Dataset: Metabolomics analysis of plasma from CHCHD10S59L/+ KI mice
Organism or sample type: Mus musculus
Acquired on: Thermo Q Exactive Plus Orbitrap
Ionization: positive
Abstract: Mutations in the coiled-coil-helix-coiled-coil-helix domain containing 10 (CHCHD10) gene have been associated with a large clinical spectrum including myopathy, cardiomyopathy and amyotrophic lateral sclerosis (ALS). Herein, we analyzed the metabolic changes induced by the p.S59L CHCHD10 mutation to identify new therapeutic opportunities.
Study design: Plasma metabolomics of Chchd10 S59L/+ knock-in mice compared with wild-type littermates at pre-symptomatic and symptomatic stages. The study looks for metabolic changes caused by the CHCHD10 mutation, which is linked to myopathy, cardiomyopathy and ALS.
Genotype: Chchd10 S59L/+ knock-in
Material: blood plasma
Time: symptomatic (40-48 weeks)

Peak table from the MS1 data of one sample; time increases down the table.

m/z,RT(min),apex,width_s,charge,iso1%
634.945,2.08,3.3e5,8,1,52
573.360,2.08,2.7e5,7,2,72
326.379,2.09,1.5e6,3,1,27
160.097,2.09,1.2e6,8,-,-
471.269,2.09,5.5e5,7,1,35
272.161,2.09,3.9e5,6,-,-
244.155,2.09,2.7e5,6,-,-
284.207,2.09,5.8e5,4,-,-
151.097,2.09,3.5e5,22,-,-
133.086,2.10,3.2e5,4,-,-
256.176,2.10,6.3e5,6,1,15
187.145,2.10,4.1e5,5,-,-
431.397,2.10,2.6e5,6,-,-
151.062,2.10,6.5e5,10,-,-
220.089,2.10,5.9e5,7,1,21
129.066,2.11,8.3e5,5,-,-
595.373,2.11,3.9e5,7,2,81
142.087,2.11,3.8e5,6,-,-
88.076,2.12,1.8e6,28,-,-
225.160,2.12,4.2e5,19,-,-
150.055,2.13,1.8e6,7,-,-
347.198,2.13,4.0e5,5,-,-
346.235,2.13,3.8e5,5,-,-
265.101,2.13,3.6e5,7,-,-
302.180,2.13,3.1e5,6,-,-
168.066,2.13,1.3e6,7,-,-
153.091,2.13,2.8e5,5,-,-
204.069,2.14,6.6e5,4,-,-
216.124,2.14,5.5e5,4,-,-
273.181,2.14,2.9e5,6,-,-
301.177,2.14,2.0e6,6,-,-
115.051,2.14,5.7e5,5,-,-
261.182,2.14,4.9e5,3,-,-
266.114,2.14,7.0e5,4,1,22
177.132,2.14,5.1e5,6,-,-
417.258,2.15,6.2e5,4,1,29
469.253,2.15,4.0e5,5,-,-
443.296,2.15,3.5e5,5,-,-
159.102,2.16,3.8e5,6,-,-
347.216,2.16,2.7e5,4,-,-
299.197,2.16,3.8e5,5,-,-
442.292,2.17,1.5e6,5,-,-
256.092,2.17,4.5e5,12,-,-
198.110,2.17,3.5e5,5,-,-
214.253,2.18,2.6e5,13,-,-
377.227,2.18,5.1e5,4,1,26
254.095,2.19,1.4e6,14,-,-
245.150,2.20,2.6e5,5,1,25
177.066,2.21,6.3e5,5,1,14
108.045,2.21,9.0e5,5,-,-
391.242,2.22,3.5e5,6,1,29
270.182,2.22,3.5e5,7,-,-
258.280,2.22,3.2e5,4,-,-
219.077,2.22,5.3e5,5,-,-
403.244,2.22,2.9e5,6,-,-
100.040,2.22,2.8e5,5,-,-
356.255,2.23,7.9e5,10,-,-
174.055,2.23,3.5e5,16,-,-
377.217,2.23,5.4e5,4,-,-
239.078,2.24,3.2e5,4,-,-
378.165,2.24,1.2e6,5,1,25
123.081,2.24,5.5e5,12,-,-
345.218,2.24,4.9e5,5,-,-
185.165,2.24,3.7e5,7,-,-
183.113,2.25,1.5e6,6,1,9
207.150,2.25,9.8e5,7,1,16
272.198,2.25,2.9e5,7,-,-
268.105,2.26,1.1e6,7,-,-
346.212,2.26,7.2e5,5,-,-
254.187,2.26,6.6e5,7,-,-
385.355,2.26,5.4e5,6,1,26
358.215,2.26,4.2e5,6,-,-
109.032,2.26,4.0e5,5,-,-
380.198,2.26,1.2e6,7,-,-
112.113,2.26,5.4e5,6,-,-
357.213,2.27,1.8e6,6,-,-
105.071,2.27,3.3e5,7,-,-
287.197,2.27,7.6e5,5,1,18
243.123,2.27,4.3e5,6,-,-
403.366,2.28,1.1e6,6,-,-
166.087,2.28,6.1e5,33,-,-
402.271,2.28,4.9e5,5,-,-
200.238,2.28,7.8e5,17,-,-
417.222,2.29,1.1e6,10,1,28
391.206,2.29,8.6e5,8,-,-
151.112,2.29,5.9e5,7,-,-
133.102,2.29,5.1e5,6,-,-
168.139,2.29,5.9e5,7,1,13
179.107,2.29,2.8e5,8,-,-
196.134,2.30,6.3e5,6,-,-
225.113,2.30,2.8e5,7,-,-
432.241,2.30,5.4e5,7,-,-
389.227,2.30,4.0e5,7,-,-
417.381,2.30,6.9e5,10,-,-
259.166,2.30,6.6e5,5,-,-
368.426,2.30,5.5e5,5,1,31
377.228,2.30,4.8e5,6,-,-
230.139,2.31,7.9e5,7,-,-
83.061,2.32,1.4e6,20,-,-
390.222,2.32,4.1e5,12,-,-
399.371,2.33,3.7e5,10,-,-
173.129,2.33,2.8e5,5,-,-
172.097,2.34,3.9e5,5,-,-
130.159,2.34,4.4e5,30,-,-
254.148,2.35,6.4e5,3,-,-
617.387,2.35,4.9e5,5,2,61
283.176,2.36,1.9e6,5,1,16
471.269,2.36,7.9e5,4,1,29
430.365,2.36,5.6e5,2,-,-
189.047,2.36,1.6e6,7,1,17
300.203,2.36,1.3e6,5,1,16
516.363,2.36,1.2e6,4,1,43
208.071,2.36,1.0e6,8,-,-
230.248,2.36,7.3e5,4,-,-
151.031,2.36,4.8e5,6,-,-
468.227,2.36,4.8e5,2,-,-
152.057,2.36,4.1e5,6,-,-
153.070,2.36,3.3e5,5,-,-
402.186,2.36,2.7e5,4,-,-
163.031,2.37,1.7e6,8,1,20
245.150,2.37,1.6e6,5,-,-
264.121,2.37,1.1e6,3,1,15
165.011,2.37,1.1e6,7,1,16
416.202,2.37,8.9e5,3,1,23
438.094,2.37,6.6e5,3,1,24
113.133,2.37,4.0e5,12,-,-
219.077,2.37,3.9e5,5,-,-
528.345,2.37,3.4e5,4,1,38
236.138,2.37,6.4e5,3,-,-
283.112,2.37,5.3e5,6,-,-
314.197,2.37,4.2e5,6,-,-
233.064,2.37,3.0e5,3,-,-
88.076,2.38,1.4e6,3,-,-
267.132,2.38,6.6e5,3,-,-
237.088,2.38,4.4e5,4,-,-
71.086,2.38,1.0e6,13,-,-
423.432,2.38,6.8e5,3,1,27
115.054,2.38,4.6e5,7,-,-
138.995,2.38,4.0e5,9,-,-
168.039,2.38,4.8e5,7,-,-
226.117,2.38,2.6e5,3,-,-
165.047,2.39,6.2e5,6,-,-
182.063,2.39,5.7e5,6,-,-
138.092,2.39,4.4e5,5,-,-
120.081,2.39,3.1e5,6,-,-
166.073,2.39,1.3e6,6,1,8
271.202,2.39,1.1e6,12,-,-
99.118,2.39,5.8e5,14,-,-
486.824,2.39,4.4e5,9,-,-
469.253,2.39,3.6e5,7,-,-
232.119,2.39,2.7e5,6,-,-
166.042,2.40,1.4e6,7,-,-
264.109,2.40,9.0e5,6,-,-
257.114,2.40,6.7e5,4,-,-
228.088,2.40,5.5e5,7,-,-
504.835,2.40,5.5e5,18,-,-
578.872,2.40,5.1e5,7,-,-
141.010,2.40,4.2e5,7,-,-
363.211,2.40,1.2e6,6,-,-
85.102,2.40,1.1e6,12,1,12
298.116,2.40,9.8e5,6,1,18
80.050,2.40,3.1e5,13,-,-
244.080,2.41,1.2e6,7,-,-
217.061,2.41,7.2e5,4,-,-
235.072,2.41,5.5e5,4,-,-
128.062,2.41,3.9e5,5,-,-
162.055,2.41,3.7e5,4,-,-
383.117,2.41,3.3e5,6,-,-
315.192,2.41,7.3e5,5,-,-
378.210,2.42,7.8e5,6,-,-
364.214,2.42,3.3e5,6,-,-
445.254,2.42,3.2e5,13,-,-
83.061,2.42,1.4e6,5,-,-
151.116,2.42,6.9e5,2,-,-
300.291,2.42,5.4e5,5,-,-
491.820,2.42,3.5e5,2,-,-
392.211,2.42,3.2e5,6,-,-
219.027,2.43,4.4e5,12,-,-
145.050,2.43,1.4e6,2,-,-
233.983,2.43,7.9e5,13,-,-
291.244,2.43,7.3e5,11,-,-
223.995,2.43,3.4e5,5,-,-
449.150,2.44,2.9e5,9,-,-
275.994,2.44,5.6e5,11,-,-
221.166,2.44,5.2e5,7,-,-
142.050,2.44,2.7e5,14,-,-
160.061,2.44,2.6e5,49,-,-
144.983,2.45,1.1e6,13,-,-
403.206,2.45,9.7e5,7,1,31
146.981,2.45,4.2e5,13,-,-
338.343,2.45,2.7e5,2,-,-
280.264,2.45,1.5e6,1,-,-
104.108,2.45,9.4e5,1,-,-
330.203,2.45,9.0e5,1,-,-
86.097,2.45,8.0e5,1,-,-
188.129,2.45,7.9e5,1,-,-
311.234,2.45,7.7e5,1,-,-
485.291,2.45,7.4e5,1,-,-
369.353,2.45,7.1e5,2,-,-
142.123,2.45,6.5e5,2,-,-
259.166,2.45,6.2e5,1,-,-
139.123,2.45,5.3e5,30,-,-
167.155,2.45,4.9e5,2,-,-
139.051,2.45,4.4e5,2,-,-
153.066,2.45,4.1e5,2,-,-
298.275,2.45,4.0e5,1,-,-
153.091,2.45,3.9e5,1,-,-
270.182,2.45,3.8e5,1,-,-
111.092,2.45,3.6e5,2,-,-
181.090,2.45,3.5e5,8,-,-
152.107,2.45,3.2e5,1,-,-
284.296,2.45,3.1e5,3,-,-
195.993,2.45,3.1e5,13,-,-
111.056,2.45,2.8e5,1,-,-
414.047,2.46,4.4e5,10,-,-
224.118,2.47,4.4e5,2,-,-
420.235,2.47,3.8e5,5,-,-
262.979,2.47,3.4e5,5,-,-
165.983,2.47,2.8e5,6,-,-
154.967,2.47,2.6e5,10,-,-
223.145,2.47,7.6e5,9,-,-
404.017,2.47,5.1e5,4,-,-
224.049,2.47,3.7e5,2,-,-
401.020,2.47,3.0e5,5,-,-
466.177,2.47,2.6e5,10,-,-
127.039,2.48,7.1e5,7,-,-
145.050,2.48,2.0e6,6,1,8
294.004,2.48,1.4e6,9,1,11
97.029,2.48,9.8e5,5,-,-
163.060,2.48,6.6e5,8,-,-
410.053,2.48,6.1e5,8,1,24
126.022,2.48,4.6e5,5,-,-
168.033,2.48,3.4e5,5,-,-
69.034,2.48,2.8e5,9,-,-
109.029,2.49,3.9e5,7,-,-
365.107,2.49,2.6e5,4,-,-
325.249,2.50,2.1e6,1,1,17
296.259,2.50,8.6e5,1,-,-
188.129,2.50,6.4e5,1,-,-
104.108,2.50,5.8e5,1,-,-
311.234,2.50,3.9e5,1,-,-
171.121,2.50,2.9e5,2,-,-
138.050,2.50,2.6e5,7,-,-
383.146,2.51,2.8e5,5,-,-
271.166,2.51,5.6e5,6,-,-
395.401,2.51,5.5e5,18,-,-
290.180,2.51,4.2e5,5,-,-
143.118,2.52,3.1e5,7,-,-
220.082,2.52,2.7e5,8,-,-
213.124,2.54,3.3e5,5,-,-
199.181,2.55,5.2e5,11,-,-
186.124,2.55,3.0e5,6,-,-
230.151,2.56,9.2e5,6,1,13
187.145,2.56,6.5e5,6,-,-
238.094,2.56,1.7e6,3,1,10
217.082,2.56,6.1e5,4,-,-
395.255,2.56,5.7e5,7,1,25
212.140,2.56,4.5e5,5,-,-
490.819,2.56,1.4e6,151,-,-
527.851,2.56,7.4e5,19,1,30
103.051,2.56,6.2e5,5,-,-
279.084,2.56,5.6e5,6,-,-
181.053,2.56,5.4e5,5,-,-
488.824,2.56,3.2e5,26,-,-
225.160,2.56,3.0e5,8,-,-
311.159,2.56,2.8e5,6,-,-
361.195,2.57,9.6e5,13,1,25
85.102,2.57,7.3e5,10,-,-
312.131,2.57,4.6e5,5,-,-
228.124,2.57,7.3e5,7,-,-
224.079,2.57,5.7e5,4,-,-
428.220,2.57,5.4e5,5,-,-
250.106,2.57,4.2e5,3,-,-
212.165,2.57,3.3e5,8,-,-
235.093,2.57,3.1e5,6,-,-
239.064,2.58,5.5e5,2,-,-
241.082,2.58,3.3e5,4,-,-
273.049,2.59,1.3e6,3,1,10
416.201,2.59,4.7e5,3,-,-
236.137,2.59,2.7e5,3,-,-
325.249,2.60,2.0e6,1,1,15
296.259,2.60,8.3e5,1,-,-
124.112,2.60,4.6e5,1,-,-
311.234,2.60,3.5e5,1,-,-
104.108,2.60,3.2e5,1,-,-
364.122,2.60,2.8e5,4,-,-
431.238,2.60,2.1e6,15,-,-
140.082,2.60,3.0e5,7,-,-
184.206,2.60,2.6e5,12,-,-
172.206,2.61,9.8e5,8,1,13
280.151,2.61,2.7e5,3,-,-
255.098,2.62,1.2e6,8,-,-
432.241,2.62,5.7e5,14,-,-
392.201,2.62,4.5e5,15,-,-
112.051,2.62,1.5e6,6,-,-
253.264,2.62,5.8e5,14,1,20
319.224,2.63,2.7e5,6,-,-
216.124,2.64,1.2e6,7,1,13
405.222,2.64,8.0e5,14,1,25
295.133,2.64,1.9e6,7,-,-
414.338,2.64,9.4e5,15,-,-
186.149,2.64,5.9e5,8,-,-
156.102,2.64,1.1e6,7,1,9
203.082,2.64,3.1e5,8,-,-
158.191,2.65,2.9e5,13,-,-
415.342,2.65,3.5e5,14,-,-
516.300,2.65,3.3e5,11,-,-
139.076,2.66,3.0e5,8,-,-
639.400,2.66,2.9e5,18,2,79
284.332,2.66,1.0e6,14,-,-
533.327,2.67,8.3e5,11,-,-
438.161,2.67,3.1e5,12,-,-
498.290,2.67,3.1e5,11,-,-
480.279,2.67,2.7e5,11,-,-
327.202,2.67,5.8e5,7,-,-
344.229,2.68,1.5e6,7,1,16
186.077,2.68,2.9e5,7,-,-
390.338,2.69,1.1e6,15,-,-
204.087,2.69,7.1e5,14,-,-
238.156,2.69,3.5e5,7,-,-
163.087,2.69,5.8e5,9,-,-
138.055,2.70,4.6e5,7,-,-
383.266,2.71,4.9e5,8,-,-
447.233,2.72,1.2e6,16,-,-
370.369,2.72,1.0e6,15,-,-
253.101,2.72,5.8e5,8,-,-
364.122,2.72,2.8e5,5,-,-
625.521,2.72,2.8e5,14,1,54
146.060,2.72,2.6e5,10,-,-
448.236,2.74,3.1e5,15,-,-
393.222,2.74,6.2e5,14,1,24
368.353,2.74,5.0e5,14,-,-
169.076,2.76,8.9e5,9,-,-
301.177,2.76,5.3e5,6,-,-
402.359,2.76,3.7e5,15,-,-
231.135,2.77,2.9e5,4,-,-
130.159,2.77,2.0e6,12,-,-
531.346,2.78,6.4e5,23,-,-
222.115,2.79,1.4e6,10,-,-
226.155,2.79,6.7e5,9,-,-
268.151,2.80,7.5e5,6,1,10
244.166,2.80,4.4e5,7,1,15
261.145,2.80,3.5e5,5,-,-
245.075,2.80,3.4e5,7,-,-
530.342,2.81,1.8e6,25,-,-
223.093,2.81,1.2e6,6,-,-
366.338,2.81,2.1e6,14,-,-
375.211,2.81,1.2e6,1,-,-
223.107,2.81,5.3e5,10,-,-
391.341,2.81,3.5e5,15,-,-
326.253,2.81,3.1e5,1,-,-
72.045,2.82,3.8e5,7,-,-
222.069,2.82,3.3e5,10,-,-
387.175,2.83,1.3e6,16,-,-
319.275,2.83,3.3e5,11,-,-
599.505,2.83,5.5e5,20,1,52
224.056,2.83,4.2e5,7,-,-
391.206,2.83,3.5e5,14,1,31
142.078,2.83,3.4e5,8,-,-
222.098,2.83,3.1e5,14,-,-
371.373,2.83,2.6e5,14,-,-
177.047,2.84,1.7e6,9,1,15
163.031,2.84,1.0e6,10,1,12
225.050,2.84,8.2e5,9,1,14
237.106,2.85,4.7e5,12,-,-
243.079,2.85,1.2e6,9,-,-
138.995,2.85,6.1e5,8,-,-
179.044,2.85,5.6e5,9,1,14
388.178,2.85,3.2e5,14,-,-
165.028,2.85,3.0e5,11,-,-
257.304,2.86,9.4e5,12,-,-
375.175,2.86,9.6e5,14,-,-
256.074,2.86,3.1e5,7,-,-
342.338,2.88,1.7e6,13,-,-
367.341,2.88,5.8e5,13,-,-
335.160,2.88,1.2e6,12,-,-
112.051,2.89,2.1e6,6,-,-
335.170,2.89,5.3e5,12,-,-
88.076,2.90,2.0e6,32,-,-
258.109,2.90,4.7e5,6,-,-
74.097,2.91,1.9e6,32,-,-
385.159,2.91,3.1e5,11,-,-
389.190,2.91,2.1e6,13,1,23
195.123,2.91,4.0e5,34,-,-
340.104,2.92,8.2e5,6,-,-
165.103,2.92,4.3e5,6,-,-
601.521,2.92,3.2e5,22,-,-
72.082,2.92,4.6e5,32,-,-
603.536,2.93,8.1e5,16,1,44
412.145,2.94,9.7e5,10,1,22
275.161,2.95,7.3e5,5,1,16
445.253,2.95,2.7e5,13,-,-
217.119,2.96,7.7e5,5,-,-
166.073,2.96,2.0e6,6,1,9
190.050,2.97,1.0e6,7,-,-
341.100,2.97,3.7e5,11,-,-
562.306,2.98,5.7e5,11,-,-
343.341,2.98,3.5e5,14,-,-
359.143,2.99,5.1e5,10,-,-
127.073,2.99,4.3e5,6,-,-
